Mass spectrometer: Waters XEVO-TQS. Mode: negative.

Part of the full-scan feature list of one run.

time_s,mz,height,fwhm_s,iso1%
100,226.734,9.0e5,37,-
100,174.607,8.7e5,35,-
100,163.080,8.5e5,16,-
100,199.070,5.6e5,16,-
102,116.971,1.5e6,12,-
102,174.863,7.6e5,18,-
102,118.700,7.6e5,16,-
102,62.021,7.2e5,14,-
102,292.817,6.1e5,18,-
102,209.188,5.8e5,10,-
104,174.095,7.4e5,18,-
104,233.393,7.0e5,16,-
104,241.334,7.0e5,20,-
104,113.000,6.7e5,20,-
104,157.125,6.2e5,16,-
104,98.398,4.3e5,18,-
106,234.738,1.3e6,20,-
106,170.957,1.2e6,18,-
106,255.614,1.1e6,51,-
106,112.808,9.9e5,20,-
108,240.885,1.5e6,16,-
108,195.099,1.1e6,18,-
108,113.064,8.4e5,20,-
108,256.126,7.1e5,14,-
110,119.084,1.4e6,16,-
110,118.956,1.4e6,18,-
110,194.715,1.4e6,14,-
110,199.134,8.2e5,16,-
110,182.548,7.9e5,14,-
112,117.099,1.5e6,27,-
112,98.847,9.6e5,18,-
112,113.192,9.3e5,18,-
112,174.927,7.5e5,24,-
112,154.371,7.3e5,18,-
114,195.228,1.0e6,18,-
114,235.186,9.0e5,20,-
114,118.828,8.6e5,24,-
114,241.014,8.1e5,29,-
114,235.250,7.1e5,31,-
114,234.802,6.7e5,10,-
